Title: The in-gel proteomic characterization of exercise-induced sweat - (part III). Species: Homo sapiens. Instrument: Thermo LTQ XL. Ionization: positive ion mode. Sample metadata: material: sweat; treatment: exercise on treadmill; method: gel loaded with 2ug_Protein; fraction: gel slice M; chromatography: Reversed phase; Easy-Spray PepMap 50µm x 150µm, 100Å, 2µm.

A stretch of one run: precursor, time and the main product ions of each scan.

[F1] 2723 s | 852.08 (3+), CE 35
349.25 / 10; 633.66 / 18; 735.49 / 20; 736.18 / 18; 779.26 / 74; 785.32 / 46; 828.61 / 21; 829.33 / 16; 833.58 / 10; 834.84 / 19; 910.06 / 25; 910.78 / 20; 990.40 / 71; 1038.78 / 10; 1047.10 / 91; 1047.81 / 89; 1103.94 / 100; 1177.61 / 60

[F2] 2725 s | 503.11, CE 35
221.02 / 10; 265.05 / 3; 281.14 / 100; 298.80 / 8; 341.04 / 9; 388.92 / 4; 409.23 / 3; 415.11 / 30; 443.55 / 3; 444.26 / 3; 457.06 / 4; 458.20 / 3; 467.18 / 5; 481.97 / 2; 483.39 / 3; 484.29 / 9; 485.08 / 24; 502.77 / 3

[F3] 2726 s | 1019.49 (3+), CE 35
461.35 / 32; 621.40 / 20; 807.50 / 42; 908.42 / 30; 979.62 / 30; 1001.33 / 21; 1066.43 / 37; 1117.23 / 23; 1125.85 / 17; 1126.47 / 39; 1209.86 / 30; 1289.84 / 51; 1298.96 / 100; 1299.74 / 22; 1327.80 / 28; 1328.73 / 16; 1447.37 / 16; 1456.26 / 22

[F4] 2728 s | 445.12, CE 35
317.12 / 3; 330.73 / 4; 341.17 / 16; 346.78 / 3; 350.95 / 5; 358.59 / 5; 385.96 / 7; 389.24 / 3; 399.20 / 4; 400.86 / 6; 407.33 / 3; 409.05 / 6; 417.06 / 9; 425.18 / 5; 426.36 / 5; 427.01 / 27; 428.40 / 15; 429.16 / 100

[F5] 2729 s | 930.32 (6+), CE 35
758.53 / 95; 858.52 / 49; 882.32 / 36; 903.67 / 51; 906.99 / 100; 908.11 / 33; 911.32 / 44; 912.73 / 35; 917.86 / 29; 960.88 / 36; 968.75 / 32; 1017.31 / 34; 1110.38 / 28; 1112.94 / 33; 1133.66 / 33; 1144.22 / 39; 1200.55 / 32; 1201.24 / 32

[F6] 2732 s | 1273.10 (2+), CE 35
829.64 / 9; 890.36 / 12; 910.34 / 10; 1031.66 / 11; 1099.30 / 27; 1128.67 / 33; 1172.91 / 42; 1247.80 / 20; 1255.59 / 9; 1417.73 / 10; 1469.92 / 56; 1470.93 / 10; 1556.92 / 100; 1557.88 / 27; 1655.96 / 38; 1657.07 / 12; 1829.85 / 9; 1970.07 / 13

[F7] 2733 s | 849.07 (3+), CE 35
624.64 / 16; 633.54 / 100; 735.55 / 16; 736.15 / 4; 779.15 / 52; 828.70 / 37; 831.79 / 4; 890.49 / 8; 909.95 / 6; 971.38 / 4; 985.55 / 21; 988.82 / 4; 989.61 / 8; 1042.68 / 14; 1099.28 / 8; 1263.52 / 4; 1280.46 / 46; 1281.48 / 8

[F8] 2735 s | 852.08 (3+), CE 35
349.22 / 7; 633.58 / 10; 735.74 / 16; 779.29 / 43; 785.41 / 12; 828.79 / 20; 829.59 / 6; 833.72 / 7; 834.75 / 7; 910.28 / 21; 990.31 / 24; 1038.95 / 7; 1047.34 / 100; 1048.34 / 15; 1103.60 / 30; 1104.37 / 39; 1128.79 / 6; 1177.58 / 33

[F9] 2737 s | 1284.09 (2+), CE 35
1032.00 / 23; 1053.44 / 25; 1128.69 / 100; 1129.62 / 23; 1154.69 / 23; 1157.56 / 20; 1184.12 / 24; 1211.73 / 32; 1233.48 / 22; 1243.53 / 22; 1265.87 / 28; 1266.97 / 32; 1439.72 / 95; 1440.69 / 35; 1469.78 / 51; 1557.01 / 55; 1738.82 / 25; 1980.62 / 44

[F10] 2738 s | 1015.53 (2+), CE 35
539.13 / 12; 655.25 / 6; 773.71 / 24; 782.26 / 100; 783.09 / 14; 837.97 / 5; 903.41 / 6; 931.58 / 6; 997.49 / 8; 998.59 / 15; 999.46 / 9; 1006.92 / 9; 1059.70 / 7; 1188.44 / 4; 1336.03 / 4; 1336.74 / 4; 1545.97 / 7; 1856.02 / 6

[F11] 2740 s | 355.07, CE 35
266.98 / 100; 284.40 / 3; 285.00 / 15; 337.07 / 5; 339.24 / 4

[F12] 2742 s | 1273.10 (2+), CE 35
808.49 / 11; 829.59 / 16; 890.48 / 15; 1099.17 / 29; 1128.65 / 24; 1129.70 / 11; 1172.68 / 46; 1173.31 / 22; 1223.73 / 13; 1256.12 / 17; 1469.71 / 45; 1470.82 / 28; 1556.89 / 100; 1558.02 / 40; 1655.88 / 45; 1657.03 / 11; 1958.97 / 12; 1970.17 / 14

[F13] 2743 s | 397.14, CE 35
283.13 / 8; 302.95 / 6; 306.99 / 7; 309.15 / 18; 335.13 / 9; 337.26 / 7; 338.12 / 6; 352.14 / 8; 353.11 / 36; 354.98 / 7; 356.04 / 19; 368.38 / 9; 369.26 / 20; 377.20 / 10; 378.25 / 28; 379.07 / 100; 380.17 / 6; 397.00 / 7

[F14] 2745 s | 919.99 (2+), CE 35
478.30 / 42; 591.44 / 33; 609.43 / 15; 662.54 / 33; 733.46 / 24; 806.48 / 38; 820.63 / 61; 888.08 / 14; 1019.54 / 21; 1020.71 / 32; 1230.75 / 100; 1248.59 / 15; 1317.83 / 66; 1343.87 / 19; 1361.88 / 40; 1464.77 / 24; 1565.83 / 16; 1612.00 / 12

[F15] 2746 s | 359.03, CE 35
264.98 / 4; 267.99 / 7; 269.04 / 14; 270.07 / 27; 271.19 / 7; 287.98 / 4; 299.18 / 3; 300.35 / 3; 315.05 / 3; 323.09 / 5; 327.03 / 11; 330.25 / 3; 331.34 / 4; 339.04 / 6; 340.37 / 20; 341.08 / 100; 342.04 / 4; 343.17 / 3

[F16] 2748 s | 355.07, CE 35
267.00 / 100; 268.99 / 2; 284.91 / 17; 337.16 / 5; 339.16 / 4

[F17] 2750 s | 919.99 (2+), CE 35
478.12 / 51; 591.34 / 27; 609.26 / 19; 662.42 / 35; 733.41 / 28; 797.70 / 18; 806.43 / 28; 820.65 / 56; 902.62 / 23; 1002.66 / 17; 1020.70 / 28; 1160.25 / 16; 1230.79 / 100; 1248.72 / 15; 1317.85 / 54; 1343.63 / 15; 1361.66 / 33; 1464.96 / 24

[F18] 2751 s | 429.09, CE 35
229.08 / 3; 257.11 / 9; 319.06 / 6; 341.05 / 100; 357.05 / 3; 358.48 / 11; 385.15 / 17; 410.52 / 4; 411.23 / 6

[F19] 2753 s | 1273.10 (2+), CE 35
488.30 / 23; 890.20 / 17; 910.29 / 14; 986.02 / 14; 1031.56 / 14; 1099.48 / 25; 1128.83 / 44; 1172.56 / 35; 1173.20 / 16; 1232.24 / 13; 1233.09 / 36; 1247.67 / 13; 1256.03 / 14; 1469.94 / 38; 1470.88 / 25; 1556.92 / 100; 1558.07 / 30; 1655.97 / 27

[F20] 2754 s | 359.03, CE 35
267.02 / 3; 268.08 / 4; 269.04 / 12; 270.09 / 16; 271.06 / 3; 287.16 / 3; 288.12 / 4; 289.19 / 2; 297.19 / 2; 315.10 / 6; 318.05 / 3; 322.91 / 4; 327.16 / 8; 331.17 / 2; 341.01 / 100; 342.04 / 5; 343.08 / 5; 358.91 / 7

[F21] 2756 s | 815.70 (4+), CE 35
698.07 / 33; 712.02 / 27; 718.02 / 9; 754.62 / 27; 761.33 / 16; 782.89 / 26; 783.63 / 13; 792.15 / 84; 839.55 / 21; 848.60 / 34; 859.92 / 12; 877.06 / 100; 877.69 / 30; 893.04 / 12; 916.78 / 20; 940.45 / 21; 978.21 / 25; 1020.88 / 31

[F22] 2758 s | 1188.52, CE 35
441.31 / 16; 454.75 / 10; 455.37 / 14; 473.04 / 6; 474.32 / 15; 552.29 / 6; 569.35 / 9; 602.10 / 53; 620.24 / 9; 621.34 / 6; 716.52 / 7; 748.38 / 11; 768.40 / 5; 877.50 / 7; 895.48 / 100; 914.55 / 29; 1170.83 / 15; 1171.82 / 8

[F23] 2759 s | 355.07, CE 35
267.05 / 100; 269.06 / 2; 285.03 / 15; 337.01 / 6; 339.15 / 4

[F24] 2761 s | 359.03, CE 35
264.97 / 4; 268.12 / 9; 269.14 / 25; 270.00 / 31; 270.97 / 11; 288.33 / 4; 297.01 / 5; 312.91 / 4; 315.01 / 5; 317.82 / 6; 327.04 / 11; 339.35 / 5; 340.59 / 45; 341.21 / 100; 342.22 / 5; 343.07 / 5; 344.83 / 4; 358.88 / 8

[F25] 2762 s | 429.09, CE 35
257.12 / 4; 319.09 / 4; 341.00 / 100; 357.34 / 3; 358.74 / 9; 385.26 / 4; 410.37 / 5; 411.14 / 7

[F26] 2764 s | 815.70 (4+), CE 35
697.90 / 26; 712.20 / 55; 754.30 / 24; 754.99 / 32; 761.58 / 22; 782.96 / 33; 783.63 / 21; 791.99 / 66; 792.74 / 56; 848.51 / 27; 849.15 / 24; 877.02 / 100; 877.79 / 74; 893.26 / 24; 916.80 / 20; 940.61 / 34; 978.17 / 30; 1021.05 / 46

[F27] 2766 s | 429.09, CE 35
257.07 / 3; 318.96 / 6; 339.91 / 2; 341.00 / 100; 357.58 / 4; 358.66 / 11; 385.18 / 4; 410.29 / 3; 411.12 / 8

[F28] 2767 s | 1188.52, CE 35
455.09 / 22; 474.24 / 34; 602.24 / 54; 620.17 / 19; 716.52 / 11; 728.97 / 16; 748.16 / 21; 768.72 / 13; 859.19 / 13; 877.53 / 17; 895.53 / 100; 914.49 / 52; 1042.39 / 13; 1044.63 / 12; 1126.64 / 11; 1164.39 / 11; 1170.20 / 15; 1171.57 / 13

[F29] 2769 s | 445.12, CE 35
331.11 / 3; 341.16 / 25; 351.03 / 4; 357.81 / 2; 358.51 / 3; 398.96 / 5; 401.18 / 3; 404.06 / 5; 407.02 / 2; 409.00 / 5; 416.85 / 3; 425.15 / 5; 426.26 / 3; 427.07 / 36; 429.10 / 100; 445.04 / 3

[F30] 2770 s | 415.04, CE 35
321.06 / 2; 325.27 / 2; 327.01 / 100; 344.66 / 14; 371.23 / 4; 396.23 / 7; 397.07 / 14; 399.14 / 4

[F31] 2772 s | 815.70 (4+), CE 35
698.20 / 32; 700.34 / 26; 712.19 / 33; 754.39 / 20; 761.25 / 11; 783.20 / 46; 784.21 / 10; 792.26 / 100; 797.48 / 13; 798.49 / 11; 839.60 / 18; 848.75 / 54; 877.06 / 85; 877.88 / 47; 917.12 / 27; 940.75 / 43; 978.38 / 21; 1020.93 / 34

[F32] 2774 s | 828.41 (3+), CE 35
436.13 / 15; 575.90 / 22; 714.07 / 26; 715.25 / 17; 768.86 / 14; 783.50 / 20; 807.98 / 15; 810.16 / 39; 811.15 / 47; 814.83 / 17; 885.62 / 69; 929.19 / 19; 959.15 / 66; 994.70 / 100; 1051.21 / 42; 1107.96 / 32; 1128.78 / 18; 1462.01 / 28

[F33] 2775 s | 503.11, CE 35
221.09 / 11; 265.02 / 3; 281.15 / 100; 298.66 / 9; 341.06 / 13; 389.17 / 4; 409.14 / 3; 414.59 / 5; 415.29 / 25; 444.04 / 5; 458.13 / 4; 462.13 / 3; 467.13 / 6; 483.13 / 6; 484.24 / 9; 485.14 / 26; 486.25 / 3; 502.93 / 5

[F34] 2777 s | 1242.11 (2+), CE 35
871.66 / 74; 1022.62 / 100; 1051.97 / 17; 1094.29 / 20; 1134.55 / 18; 1198.97 / 16; 1202.22 / 36; 1205.69 / 34; 1224.35 / 25; 1261.88 / 17; 1391.75 / 17; 1414.82 / 36; 1444.07 / 14; 1461.85 / 84; 1593.28 / 19; 1612.85 / 35; 1972.72 / 14; 1988.12 / 23

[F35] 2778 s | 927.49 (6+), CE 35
758.53 / 42; 780.17 / 27; 900.63 / 27; 903.95 / 48; 958.20 / 28; 972.90 / 51; 973.52 / 24; 1000.50 / 23; 1144.44 / 39; 1157.92 / 35; 1158.64 / 35; 1176.71 / 26; 1179.94 / 28; 1182.06 / 24; 1182.87 / 23; 1197.31 / 39; 1201.72 / 100; 1291.44 / 25

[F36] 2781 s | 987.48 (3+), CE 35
606.39 / 3; 624.44 / 7; 642.34 / 6; 914.38 / 4; 920.42 / 17; 969.84 / 4; 1160.42 / 100; 1217.08 / 5; 1312.73 / 5

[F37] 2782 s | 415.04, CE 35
327.00 / 100; 344.90 / 9; 369.18 / 2; 370.79 / 3; 371.42 / 5; 396.34 / 6; 397.08 / 12; 399.08 / 5

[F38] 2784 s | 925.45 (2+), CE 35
810.43 / 61; 863.40 / 38; 881.21 / 38; 894.98 / 75; 896.02 / 39; 906.63 / 60; 907.51 / 75; 910.12 / 60; 964.97 / 56; 973.22 / 54; 980.21 / 50; 981.18 / 64; 991.33 / 100; 994.63 / 55; 1000.04 / 40; 1047.48 / 36; 1125.74 / 68; 1359.88 / 71

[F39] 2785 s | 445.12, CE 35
331.01 / 3; 341.05 / 19; 351.15 / 2; 358.65 / 3; 383.94 / 2; 386.04 / 4; 399.03 / 3; 400.69 / 3; 401.39 / 4; 409.06 / 3; 425.12 / 4; 426.16 / 5; 427.04 / 38; 429.02 / 100

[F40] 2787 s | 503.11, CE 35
221.18 / 9; 265.06 / 4; 281.03 / 100; 298.21 / 6; 298.91 / 4; 341.14 / 10; 389.28 / 3; 409.05 / 3; 415.00 / 32; 436.73 / 3; 444.03 / 5; 456.95 / 2; 466.44 / 3; 467.25 / 4; 483.09 / 5; 484.23 / 9; 485.00 / 27; 486.12 / 3

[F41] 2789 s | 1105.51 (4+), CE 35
501.13 / 55; 657.23 / 38; 697.57 / 50; 851.66 / 60; 961.85 / 40; 968.21 / 36; 1035.62 / 36; 1041.79 / 90; 1060.52 / 43; 1061.54 / 49; 1080.47 / 51; 1082.81 / 86; 1087.00 / 95; 1254.97 / 42; 1371.39 / 35; 1547.66 / 39; 1554.22 / 100; 1634.49 / 42

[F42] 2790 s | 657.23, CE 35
204.14 / 33; 274.10 / 10; 292.03 / 12; 366.12 / 100; 543.12 / 2; 636.74 / 2; 639.00 / 10

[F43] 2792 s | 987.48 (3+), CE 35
606.32 / 2; 624.41 / 10; 871.52 / 2; 914.24 / 6; 920.58 / 13; 969.30 / 3; 1142.66 / 3; 1160.42 / 100; 1267.46 / 4; 1312.81 / 3

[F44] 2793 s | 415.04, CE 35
327.09 / 100; 344.80 / 10; 371.24 / 2; 396.29 / 6; 397.07 / 8; 399.17 / 4

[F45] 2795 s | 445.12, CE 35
330.99 / 6; 341.16 / 30; 351.03 / 13; 363.61 / 5; 386.00 / 9; 398.81 / 9; 401.20 / 6; 403.96 / 8; 409.19 / 11; 413.34 / 4; 421.87 / 6; 424.64 / 4; 425.30 / 7; 426.51 / 22; 427.14 / 55; 428.27 / 12; 429.14 / 100; 445.06 / 14

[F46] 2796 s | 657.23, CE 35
186.14 / 2; 204.01 / 39; 274.18 / 14; 292.10 / 11; 366.22 / 100; 638.60 / 3

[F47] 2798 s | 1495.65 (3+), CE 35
856.63 / 65; 857.69 / 29; 1158.39 / 74; 1159.09 / 30; 1231.84 / 30; 1260.64 / 26; 1301.61 / 32; 1340.83 / 19; 1341.59 / 54; 1398.64 / 69; 1414.18 / 43; 1422.25 / 64; 1422.89 / 62; 1688.50 / 56; 1696.44 / 20; 1769.47 / 100; 1915.09 / 33; 1952.07 / 16

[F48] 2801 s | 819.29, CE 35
366.28 / 58; 528.22 / 17; 532.84 / 19; 657.11 / 44; 683.17 / 20; 716.09 / 13; 751.47 / 14; 759.81 / 33; 770.81 / 14; 773.06 / 15; 782.60 / 21; 789.22 / 18; 796.75 / 14; 798.80 / 22; 800.61 / 25; 801.25 / 100; 802.29 / 31; 809.72 / 21

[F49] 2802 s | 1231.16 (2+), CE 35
646.59 / 4; 856.67 / 33; 1002.74 / 4; 1052.39 / 4; 1056.93 / 11; 1100.62 / 7; 1130.17 / 3; 1158.28 / 100; 1159.09 / 6; 1160.02 / 5; 1167.00 / 8; 1198.49 / 5; 1204.06 / 3; 1256.82 / 10; 1330.81 / 3; 1441.94 / 3; 1459.84 / 12; 1669.48 / 3

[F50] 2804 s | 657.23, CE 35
186.04 / 2; 204.04 / 40; 274.16 / 15; 292.16 / 13; 365.60 / 9; 366.25 / 100; 453.93 / 3; 597.80 / 3; 638.65 / 5; 639.40 / 7

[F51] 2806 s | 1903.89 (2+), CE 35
856.58 / 6; 1158.06 / 8; 1340.95 / 5; 1411.59 / 7; 1421.59 / 7; 1494.93 / 8; 1502.75 / 13; 1566.73 / 5; 1575.84 / 28; 1610.72 / 4; 1657.59 / 7; 1677.49 / 7; 1680.08 / 6; 1685.72 / 20; 1758.33 / 100; 1760.11 / 10; 1830.60 / 4; 1987.03 / 4

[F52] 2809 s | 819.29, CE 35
365.82 / 16; 528.37 / 47; 703.56 / 18; 705.24 / 30; 759.44 / 15; 764.89 / 68; 769.23 / 19; 774.48 / 19; 778.09 / 15; 782.28 / 17; 783.17 / 24; 784.28 / 21; 785.49 / 15; 788.58 / 18; 798.30 / 16; 800.19 / 43; 801.09 / 100; 803.11 / 27

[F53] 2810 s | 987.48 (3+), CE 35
624.54 / 10; 642.33 / 5; 914.55 / 2; 920.54 / 18; 949.53 / 3; 969.56 / 3; 1160.38 / 100; 1216.61 / 6; 1312.32 / 3

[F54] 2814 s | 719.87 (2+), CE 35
248.12 / 28; 276.12 / 100; 494.40 / 34; 517.41 / 30; 600.23 / 49; 609.50 / 44; 701.23 / 53; 702.14 / 57; 708.47 / 59; 821.63 / 39; 830.45 / 33; 922.56 / 56; 945.53 / 39; 1033.71 / 30; 1050.69 / 45; 1145.79 / 19; 1163.61 / 48; 1164.75 / 18

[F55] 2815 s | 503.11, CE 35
221.06 / 9; 265.12 / 4; 281.07 / 100; 298.33 / 5; 298.93 / 7; 340.96 / 10; 389.09 / 4; 415.05 / 29; 443.31 / 3; 443.97 / 3; 459.05 / 4; 462.03 / 4; 467.08 / 5; 483.41 / 5; 484.37 / 12; 485.12 / 24; 486.23 / 2; 494.47 / 2

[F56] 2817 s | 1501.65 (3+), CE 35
856.54 / 16; 1158.21 / 36; 1308.52 / 40; 1309.33 / 100; 1310.11 / 30; 1317.13 / 12; 1336.45 / 10; 1341.15 / 24; 1406.00 / 73; 1409.12 / 9; 1446.48 / 20; 1447.94 / 17; 1450.32 / 11; 1462.49 / 10; 1463.83 / 13; 1771.50 / 10; 1924.13 / 9; 1925.53 / 27

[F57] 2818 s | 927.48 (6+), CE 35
758.42 / 44; 779.90 / 88; 854.38 / 42; 858.81 / 54; 882.19 / 77; 895.75 / 43; 900.51 / 66; 904.30 / 72; 909.33 / 50; 912.12 / 43; 958.03 / 50; 968.37 / 80; 1009.03 / 70; 1157.90 / 100; 1179.69 / 42; 1196.86 / 80; 1201.32 / 96; 1202.09 / 48

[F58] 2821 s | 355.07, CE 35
266.97 / 100; 284.87 / 16; 337.02 / 5; 339.14 / 3

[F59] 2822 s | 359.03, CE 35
265.12 / 3; 267.28 / 2; 268.06 / 5; 269.15 / 17; 270.05 / 25; 270.99 / 6; 286.99 / 4; 287.92 / 3; 313.17 / 3; 314.15 / 4; 315.07 / 5; 317.50 / 3; 323.03 / 4; 327.02 / 11; 339.15 / 5; 340.40 / 21; 341.08 / 100; 342.20 / 4

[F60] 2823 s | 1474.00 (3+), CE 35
897.71 / 28; 1100.73 / 14; 1132.01 / 18; 1136.75 / 96; 1201.78 / 20; 1212.78 / 29; 1254.78 / 17; 1288.59 / 32; 1337.71 / 18; 1361.66 / 48; 1376.45 / 38; 1400.11 / 24; 1431.81 / 100; 1434.78 / 32; 1442.07 / 52; 1716.67 / 50; 1880.83 / 18; 1982.62 / 14
